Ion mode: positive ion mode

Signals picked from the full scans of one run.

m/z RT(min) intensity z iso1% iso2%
526.865 0.70 1.1e2 - - -
110.003 0.71 8.1e2 - - -
223.981 0.71 6.9e2 - - -
640.836 0.71 6.0e2 - - -
182.959 0.71 5.5e2 - - -
638.835 0.71 5.0e2 - - -
641.830 0.71 4.8e2 - - -
639.839 0.71 4.3e2 - - -
111.012 0.71 3.5e2 - - -
642.831 0.71 3.3e2 - - -
382.908 0.71 3.3e2 - - -
225.982 0.71 2.8e2 1 22 -
224.985 0.71 2.7e2 - - -
384.908 0.71 2.6e2 - - -
669.789 0.71 2.3e2 - - -
413.864 0.71 2.3e2 - - -
383.908 0.71 2.3e2 - - -
183.961 0.71 2.2e2 - - -
254.936 0.71 2.1e2 - - -
114.992 0.71 1.8e2 - - -
670.793 0.71 1.7e2 - - -
524.867 0.71 1.5e2 - - -
410.903 0.71 1.5e2 - - -
385.900 0.71 1.3e2 - - -
415.861 0.71 1.1e2 - - -
644.820 0.71 1.1e2 - - -
296.937 0.71 9.3e1 - - -
611.846 0.71 8.9e1 - - -
496.879 0.71 8.4e1 - - -
200.970 0.72 4.0e2 - - -
112.009 0.72 3.6e2 - - -
671.791 0.72 2.5e2 - - -
184.959 0.72 2.3e2 - - -
213.910 0.72 2.3e2 - - -
140.964 0.72 2.0e2 - - -
202.969 0.72 1.8e2 1 19 -
128.023 0.72 1.5e2 - - -
151.038 0.72 1.5e2 - - -
612.845 0.72 1.3e2 - - -
414.863 0.72 1.2e2 - - -
610.842 0.72 1.0e2 - - -
525.870 0.72 1.0e2 - - -
411.900 0.72 9.8e1 - - -
412.900 0.72 9.2e1 - - -
299.889 0.72 8.9e1 - - -
231.919 0.72 8.7e1 - - -
450.873 0.72 8.7e1 - - -
112.974 0.72 8.3e1 - - -
201.971 0.73 1.5e2 - - -
270.936 0.73 1.1e2 - - -
472.789 0.76 2.0e2 - - -
510.753 0.77 2.4e2 - - -
426.797 0.77 2.1e2 - - -
258.894 0.77 1.0e2 - - -
274.864 0.78 7.6e2 - - -
190.910 0.78 2.6e2 - - -
442.771 0.78 2.3e2 - - -
276.862 0.78 1.8e2 - - -
528.719 0.78 1.1e2 - - -
364.776 0.79 2.8e2 - - -
616.632 0.79 2.0e2 - - -
516.706 0.79 1.5e2 - - -
700.583 0.79 1.5e2 - - -
290.835 0.80 1.9e3 - - -
122.927 0.80 1.1e3 - - -
292.836 0.80 6.0e2 - - -
208.882 0.80 3.4e2 - - -
124.927 0.80 2.0e2 - - -
448.729 0.80 1.9e2 - - -
708.553 0.80 1.1e2 - - -
185.030 0.83 1.3e3 - - -
104.104 0.83 6.4e2 - - -
184.072 0.84 1.1e2 - - -
105.116 0.84 1.1e2 - - -
147.076 0.85 8.0e2 - - -
130.045 0.85 6.5e2 - - -
258.103 0.85 2.4e2 - - -
174.892 0.85 1.9e2 - - -
310.815 0.85 1.3e2 - - -
131.059 0.85 9.9e1 - - -
120.069 0.85 9.7e1 - - -
148.058 0.85 6.6e2 - - -
102.059 0.85 1.7e2 - - -
131.055 0.85 8.5e1 - - -
104.075 0.86 2.8e2 - - -
215.014 0.86 1.6e2 - - -
203.049 0.87 2.2e2 - - -
219.022 0.88 2.3e2 - - -
455.088 0.89 9.1e2 - - -
564.177 0.89 8.4e1 - - -
490.148 0.91 4.3e2 - - -
116.072 0.91 3.6e2 - - -
489.159 0.91 2.2e2 - - -
193.067 0.91 9.3e1 - - -
705.132 0.92 4.1e2 1 33 -
432.150 0.92 1.3e2 1 25 -
543.093 0.93 1.3e3 1 22 14
325.097 0.93 6.9e2 1 14 -
127.041 0.93 3.4e2 - - -
276.109 0.93 3.4e2 - - -
527.121 0.93 3.3e2 - - -
343.108 0.93 3.1e2 - - -
145.051 0.93 2.2e2 - - -
277.096 0.93 1.6e2 - - -
123.059 0.93 1.5e2 - - -
1047.214 0.93 1.2e2 1 49 -
163.060 0.93 1.2e2 - - -
487.135 0.93 1.1e2 - - -
503.177 0.94 2.2e2 - - -
349.057 0.94 1.8e2 - - -
219.096 0.94 1.2e2 - - -
161.094 0.94 1.1e2 - - -
365.082 0.95 1.5e3 1 20 7
383.058 0.95 8.9e2 1 18 -
1065.222 0.95 2.1e2 1 42 30
1407.311 0.95 1.3e2 - - -
279.039 0.95 1.1e2 - - -
381.044 0.96 3.3e3 - - -
382.057 0.96 1.1e3 - - -
723.139 0.96 5.1e2 - - -
707.163 0.96 3.7e2 1 28 -
263.008 0.96 2.2e2 - - -
247.037 0.96 1.1e2 - - -
696.167 0.96 9.2e1 2 77 -
134.048 0.96 8.3e1 - - -
460.173 0.96 4.5e2 - - -
805.121 0.96 9.3e1 - - -
229.149 0.96 9.3e1 - - -
118.089 0.97 2.7e2 1 8 -
277.024 0.97 1.0e2 - - -
843.078 0.98 8.6e1 - - -
242.982 0.99 3.9e2 1 12 -
227.012 0.99 1.1e2 - - -
501.003 0.99 8.2e1 - - -
859.053 1.00 1.4e2 1 26 -
490.152 1.02 1.2e2 - - -
460.179 1.31 1.1e2 - - -
484.086 1.32 2.6e2 1 24 -
118.089 1.32 2.3e2 - - -
364.048 1.32 1.5e2 - - -
146.094 1.33 9.7e1 - - -
161.090 1.33 8.3e1 - - -
348.052 1.34 8.8e2 1 29 6
133.036 1.42 1.3e2 - - -
150.059 1.43 2.1e2 - - -
169.013 1.49 2.8e2 1 10 -
227.012 1.49 1.4e2 - - -
113.029 1.49 1.1e2 - - -
462.959 1.49 8.2e1 - - -
242.983 1.50 2.1e2 - - -
449.951 1.50 8.4e1 - - -
129.021 1.51 1.9e2 - - -
393.961 1.51 1.8e2 - - -
437.956 1.51 1.6e2 - - -
438.960 1.51 1.5e2 - - -
409.000 1.51 9.4e1 - - -
337.075 1.52 2.2e2 2 30 -
139.004 1.52 1.7e2 - - -
673.129 1.52 9.4e1 - - -
381.065 1.53 9.5e1 - - -
229.148 1.55 8.3e1 - - -
130.053 1.61 1.6e2 - - -
123.047 1.75 2.5e2 - - -
643.124 1.80 5.1e2 1 30 -
514.091 1.80 1.2e2 1 25 -
322.068 1.81 5.5e2 2 31 -
330.048 1.81 1.5e2 - - -
332.119 1.83 3.3e2 - - -
229.150 1.84 9.5e1 - - -
147.046 1.87 8.8e1 - - -
613.116 1.88 8.5e2 1 27 16
307.064 1.88 6.8e2 - - -
182.076 1.88 6.0e2 1 20 -
165.052 1.88 4.2e2 - - -
307.570 1.88 2.0e2 - - -
136.077 1.88 2.0e2 - - -
308.071 1.88 1.9e2 - - -
484.088 1.88 1.9e2 - - -
355.058 1.88 1.3e2 - - -
101.028 1.89 1.7e2 1 8 -
346.037 1.89 1.6e2 - - -
170.045 1.93 8.3e1 - - -
348.054 1.95 3.3e2 - - -
269.099 1.98 5.0e2 - - -
136.063 1.98 4.1e2 - - -
152.058 2.04 1.4e2 - - -
346.099 2.11 1.9e2 - - -
229.149 2.16 1.7e2 - - -
261.136 2.18 9.1e1 - - -
203.137 2.27 8.9e1 - - -
538.092 2.30 9.7e1 1 26 -
247.123 2.46 9.2e1 - - -
349.976 2.51 4.1e2 - - -
321.027 2.51 1.0e2 - - -
167.090 2.55 1.6e2 - - -
121.088 2.55 1.1e2 - - -
137.062 2.59 1.2e2 - - -
434.136 2.60 9.0e1 - - -
384.096 2.64 1.7e2 - - -
281.139 2.67 1.6e2 - - -
